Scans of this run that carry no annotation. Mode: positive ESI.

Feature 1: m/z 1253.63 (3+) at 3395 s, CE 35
vs (above 50% of base peak) at m/z 1475.17	1571.11	1684.59	1595.71	1543.05	1235.73	1413.08	1240.91	1284.85	1308.03.

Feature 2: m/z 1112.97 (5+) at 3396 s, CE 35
vs (above 50% of base peak) at m/z 1053.28	1225.52	1282.10	959.12	1343.63	1171.38.
s (15-50%) at m/z 1201.95	1438.24	1253.55	1195.99.

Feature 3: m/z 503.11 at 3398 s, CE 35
vs (above 50% of base peak) at m/z 280.99.
s (15-50%) at m/z 415.12	485.07	484.20.
m (4-15%) at m/z 341.16	221.04	485.93	409.12	467.11	389.04.

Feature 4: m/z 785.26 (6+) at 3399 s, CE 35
vs (above 50% of base peak) at m/z 767.13	765.99.
s (15-50%) at m/z 901.82	748.06	897.79	725.74	877.90	878.73	753.39	901.08.

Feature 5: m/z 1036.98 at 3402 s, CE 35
vs (above 50% of base peak) at m/z 1014.42	1012.56	1020.17	1019.00.
s (15-50%) at m/z 1009.77	1015.80	1001.22	1002.12	1004.59	894.55.

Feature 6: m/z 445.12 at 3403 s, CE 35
vs (above 50% of base peak) at m/z 429.07.
s (15-50%) at m/z 427.13	341.09.
m (4-15%) at m/z 426.52	351.04	398.92	385.93	358.97	401.10	357.90.

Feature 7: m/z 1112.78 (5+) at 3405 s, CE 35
vs (above 50% of base peak) at m/z 1225.08.
s (15-50%) at m/z 1201.69	1253.07	1258.76	1437.86	1334.89	1331.81	959.30	1192.62	1380.42.

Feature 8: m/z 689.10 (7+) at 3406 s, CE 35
vs (above 50% of base peak) at m/z 667.97	666.69	782.17	670.44	778.99	765.66	671.37.
s (15-50%) at m/z 762.69	732.33	918.95.

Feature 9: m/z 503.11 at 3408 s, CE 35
vs (above 50% of base peak) at m/z 281.01.
s (15-50%) at m/z 415.14	485.04.
m (4-15%) at m/z 484.21	340.99	443.55	389.25	467.28	473.23	298.41.

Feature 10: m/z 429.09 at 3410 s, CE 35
vs (above 50% of base peak) at m/z 341.07.
m (4-15%) at m/z 410.54	411.22	358.23	319.00.
w (below 4%) at m/z 335.13	358.96.

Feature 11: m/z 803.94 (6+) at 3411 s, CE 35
vs (above 50% of base peak) at m/z 782.31	777.51	779.24	938.62	918.67.
s (15-50%) at m/z 901.07	934.76	762.90	877.92	776.05.

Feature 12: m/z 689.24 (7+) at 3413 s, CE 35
vs (above 50% of base peak) at m/z 670.62	671.45	667.97	782.29	656.34	762.64	666.57	765.73.
s (15-50%) at m/z 664.03	751.21.

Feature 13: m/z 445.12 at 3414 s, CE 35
vs (above 50% of base peak) at m/z 429.09	427.00.
s (15-50%) at m/z 341.07	428.48.
m (4-15%) at m/z 409.34	425.06	385.88	331.21	417.25	351.20.

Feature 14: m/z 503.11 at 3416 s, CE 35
vs (above 50% of base peak) at m/z 281.03.
s (15-50%) at m/z 485.13	415.21.
m (4-15%) at m/z 341.11	484.33	220.96	467.03	298.49	486.32	414.49.

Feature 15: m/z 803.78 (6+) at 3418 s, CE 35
vs (above 50% of base peak) at m/z 782.21	938.63.
s (15-50%) at m/z 779.40	777.56	774.67	918.65	762.82	915.07	901.03	778.79.

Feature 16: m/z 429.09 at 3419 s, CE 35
vs (above 50% of base peak) at m/z 340.98.
m (4-15%) at m/z 411.12	319.03	358.11	358.89	410.26.
w (below 4%) at m/z 385.20.

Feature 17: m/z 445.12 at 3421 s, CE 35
vs (above 50% of base peak) at m/z 429.18.
s (15-50%) at m/z 427.00	428.51	341.03.
m (4-15%) at m/z 426.20	385.77	351.11	400.45	409.01	417.21.

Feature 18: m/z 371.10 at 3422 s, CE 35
vs (above 50% of base peak) at m/z 355.15.
s (15-50%) at m/z 353.27.
m (4-15%) at m/z 352.35	147.04	329.95	283.21	258.97	327.11.
w (below 4%) at m/z 282.06	335.42.

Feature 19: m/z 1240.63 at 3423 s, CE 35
vs (above 50% of base peak) at m/z 1206.38	1214.44	1187.10	1207.59.
s (15-50%) at m/z 1062.33	1121.15	1222.84	1198.21	1221.93	1216.77.

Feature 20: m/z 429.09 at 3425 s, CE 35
vs (above 50% of base peak) at m/z 340.95.
m (4-15%) at m/z 358.59	318.99	411.24	410.40.
w (below 4%) at m/z 368.94.

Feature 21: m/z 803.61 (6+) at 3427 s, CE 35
vs (above 50% of base peak) at m/z 782.14	779.10	938.32.
s (15-50%) at m/z 918.63	777.44	901.16	762.65	776.06	934.83.
m (4-15%) at m/z 751.12.

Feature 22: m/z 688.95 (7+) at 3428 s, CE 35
vs (above 50% of base peak) at m/z 670.49	666.47	668.04	762.62.
s (15-50%) at m/z 765.69	779.19	782.23	656.45	671.36	751.20.

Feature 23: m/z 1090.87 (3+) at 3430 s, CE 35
vs (above 50% of base peak) at m/z 1072.50	1519.73	1230.12	1225.96	1220.27	1063.90	1208.31	1075.28.
s (15-50%) at m/z 1123.71	1236.88.

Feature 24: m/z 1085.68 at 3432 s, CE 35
vs (above 50% of base peak) at m/z 1058.41	1067.52	1064.29	1049.70	1070.42.
s (15-50%) at m/z 1066.35	1011.73	1029.49	1028.22	1038.73.

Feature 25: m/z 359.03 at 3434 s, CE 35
vs (above 50% of base peak) at m/z 340.94.
s (15-50%) at m/z 270.05.
m (4-15%) at m/z 271.06	269.01	327.30	287.62	265.12	342.21	268.03	338.95.

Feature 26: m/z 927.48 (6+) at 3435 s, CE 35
vs (above 50% of base peak) at m/z 903.84.
s (15-50%) at m/z 780.36	968.54	858.65	1129.51	882.18	1008.58	1201.02	1196.80	1045.56.

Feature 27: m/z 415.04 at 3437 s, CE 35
vs (above 50% of base peak) at m/z 327.00.
m (4-15%) at m/z 397.16	396.35	345.00	344.24.
w (below 4%) at m/z 399.09	321.02	386.06	371.14	300.92.

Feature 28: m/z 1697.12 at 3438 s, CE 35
vs (above 50% of base peak) at m/z 1667.57	1669.67.
s (15-50%) at m/z 1655.73	1611.53	1544.95	1593.53	1422.96	1536.62	1660.67	1560.43.

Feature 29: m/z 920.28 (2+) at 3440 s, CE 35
vs (above 50% of base peak) at m/z 983.37	901.68	1044.36	906.25	992.65	904.09.
s (15-50%) at m/z 997.07	902.70	927.44	971.27.

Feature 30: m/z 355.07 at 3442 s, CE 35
vs (above 50% of base peak) at m/z 266.99.
m (4-15%) at m/z 284.98	339.15.
w (below 4%) at m/z 337.12.

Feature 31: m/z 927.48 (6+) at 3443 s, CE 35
vs (above 50% of base peak) at m/z 1201.18	968.49	1009.08	1197.12	1157.88	903.89	910.93	882.18	957.66	758.49.

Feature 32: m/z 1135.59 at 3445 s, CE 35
vs (above 50% of base peak) at m/z 1117.34	1111.92	1087.14	1118.46.
s (15-50%) at m/z 1114.49	1099.31	1106.77	1075.15	956.18	1094.68.

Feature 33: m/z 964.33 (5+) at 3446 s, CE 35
vs (above 50% of base peak) at m/z 938.45.
s (15-50%) at m/z 934.67.
m (4-15%) at m/z 937.09	901.36	1097.40	918.57	939.28	1040.51	935.34	943.39.

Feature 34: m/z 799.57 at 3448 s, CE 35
vs (above 50% of base peak) at m/z 781.48	739.35	662.96	650.46	651.57	773.91	759.16	778.61.
s (15-50%) at m/z 754.98	761.61.

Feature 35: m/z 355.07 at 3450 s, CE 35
vs (above 50% of base peak) at m/z 266.99.
s (15-50%) at m/z 284.93.
m (4-15%) at m/z 337.13.
w (below 4%) at m/z 339.03	336.23.

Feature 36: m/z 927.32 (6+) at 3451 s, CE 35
vs (above 50% of base peak) at m/z 1201.13.
s (15-50%) at m/z 780.08	900.18	903.66	882.42	904.37	906.94	1196.67	909.16	972.91.

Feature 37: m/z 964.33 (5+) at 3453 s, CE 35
vs (above 50% of base peak) at m/z 938.48.
s (15-50%) at m/z 934.69.
m (4-15%) at m/z 901.16	918.83	937.77	932.86	935.34	878.39	929.86	943.50.

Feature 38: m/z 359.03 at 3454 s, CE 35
vs (above 50% of base peak) at m/z 341.08.
s (15-50%) at m/z 340.44	270.01	269.07.
m (4-15%) at m/z 271.07	327.03	342.09	343.11	313.21	331.28.

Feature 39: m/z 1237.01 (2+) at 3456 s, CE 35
vs (above 50% of base peak) at m/z 1336.34	1180.81	1217.06	1209.04	1364.39	1353.58	1327.67	1369.17	918.55	1313.86.

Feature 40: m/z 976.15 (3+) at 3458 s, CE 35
vs (above 50% of base peak) at m/z 1253.61	1016.92	1319.20	1206.11	1162.54	516.36	876.50	603.29.
s (15-50%) at m/z 958.47	1076.66.

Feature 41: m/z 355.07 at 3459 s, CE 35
vs (above 50% of base peak) at m/z 267.02.
m (4-15%) at m/z 284.93	339.21	336.40.
w (below 4%) at m/z 337.16.

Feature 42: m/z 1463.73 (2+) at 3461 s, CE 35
vs (above 50% of base peak) at m/z 876.53	1076.58.
s (15-50%) at m/z 989.71	1737.71	1542.05	1445.77	1189.77	1624.86	1316.61	1417.51.

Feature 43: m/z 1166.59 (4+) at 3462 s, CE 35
vs (above 50% of base peak) at m/z 1303.97	1301.43	1138.97.
s (15-50%) at m/z 1148.93	1148.15	1141.40	1136.82	1439.51	1481.63	1137.58.

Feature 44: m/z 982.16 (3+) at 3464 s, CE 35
vs (above 50% of base peak) at m/z 963.53	954.64	876.78	1327.22	964.59.
s (15-50%) at m/z 1025.00	877.57	1214.10	1042.45	1261.40.

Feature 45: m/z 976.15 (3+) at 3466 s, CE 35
vs (above 50% of base peak) at m/z 1206.17	1318.95	1016.87	876.56	1253.62	516.32	603.51.
s (15-50%) at m/z 1162.55	926.09	981.00.

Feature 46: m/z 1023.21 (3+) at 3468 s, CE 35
vs (above 50% of base peak) at m/z 1005.83	996.38	997.41.
s (15-50%) at m/z 985.61	1060.84	1001.52	988.12	1004.50	861.35	1262.66.

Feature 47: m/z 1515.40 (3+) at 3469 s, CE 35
vs (above 50% of base peak) at m/z 1578.33	1624.04	1681.25	1764.82	1483.13	1260.08	1721.86	1873.04	1450.96.
s (15-50%) at m/z 1342.24.

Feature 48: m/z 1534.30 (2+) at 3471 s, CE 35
vs (above 50% of base peak) at m/z 1582.28	1586.87	1991.16	1770.27	1698.91.
s (15-50%) at m/z 1516.52	1606.91	1476.69	1588.99	974.53.

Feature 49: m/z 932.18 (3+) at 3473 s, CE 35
vs (above 50% of base peak) at m/z 870.96	1221.99	913.54.
s (15-50%) at m/z 914.45	909.38	374.36	894.74	886.14	818.08	1087.94.

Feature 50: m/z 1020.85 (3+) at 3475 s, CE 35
vs (above 50% of base peak) at m/z 1305.38	452.31	1246.67.
s (15-50%) at m/z 1150.67	1003.50	1182.36	1250.80	914.44	1349.02	846.50.

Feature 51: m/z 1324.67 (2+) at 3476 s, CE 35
vs (above 50% of base peak) at m/z 1832.04	720.58	1928.78	1389.69	980.54	1502.67	1127.78	1668.72.
s (15-50%) at m/z 1521.61	504.42.

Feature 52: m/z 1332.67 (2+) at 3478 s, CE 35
vs (above 50% of base peak) at m/z 734.43	1846.88	1314.66	1846.00.
s (15-50%) at m/z 1274.57	1403.96	980.86	1929.82	1521.15	504.32.

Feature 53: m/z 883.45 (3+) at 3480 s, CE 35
vs (above 50% of base peak) at m/z 864.57	865.49.
s (15-50%) at m/z 825.35	839.50	847.57	824.40	849.09	866.51	1136.14	764.01.

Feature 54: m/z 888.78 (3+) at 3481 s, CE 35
vs (above 50% of base peak) at m/z 870.43	871.51.
s (15-50%) at m/z 852.58	528.27	831.58	845.64	828.38	844.63	846.81.
m (4-15%) at m/z 484.45.

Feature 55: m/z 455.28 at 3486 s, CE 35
vs (above 50% of base peak) at m/z 437.33	436.52	177.02.
s (15-50%) at m/z 220.92	397.22	309.09	411.35	438.33	265.18	427.17.

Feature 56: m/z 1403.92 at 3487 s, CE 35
vs (above 50% of base peak) at m/z 1385.03	1385.87	1403.97	748.69.
s (15-50%) at m/z 1345.94	661.69	1358.89	963.63	762.77	646.49.

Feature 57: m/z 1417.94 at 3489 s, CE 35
vs (above 50% of base peak) at m/z 1399.87	1398.97	1418.16.
s (15-50%) at m/z 1373.53	791.59	1372.70	1359.26	875.70	718.53	630.52.

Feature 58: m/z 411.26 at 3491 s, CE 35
vs (above 50% of base peak) at m/z 393.28	392.29.
s (15-50%) at m/z 132.98	353.21	177.11	394.20	265.23	221.01	383.19	366.27.

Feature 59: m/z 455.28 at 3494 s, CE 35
vs (above 50% of base peak) at m/z 437.27.
s (15-50%) at m/z 436.52	411.20	409.02	438.29	361.02	427.41.
m (4-15%) at m/z 397.47	396.46	177.07.

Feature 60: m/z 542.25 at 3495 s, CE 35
vs (above 50% of base peak) at m/z 356.25.
s (15-50%) at m/z 357.28.
m (4-15%) at m/z 372.29	523.40	524.36	370.28.
w (below 4%) at m/z 526.36	371.26	527.41.

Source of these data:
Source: Homo sapiens
Instrument: Thermo LTQ XL
Preparation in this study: Sweat pooled, frozen, lyophilized; SDS-PAGE in 2 gels (175 ug peptides or 2 ug protein), slices excised, in-gel digested, reversed-phase nanoLC-MS/MS (Easy-Spray PepMap) on LTQ XL.
Fraction: gel slice B
Method: gel loaded with 2ug_Protein
Treatment: exercise on treadmill
Material: sweat
Study: The in-gel proteomic characterization of exercise-induced sweat - (part III)
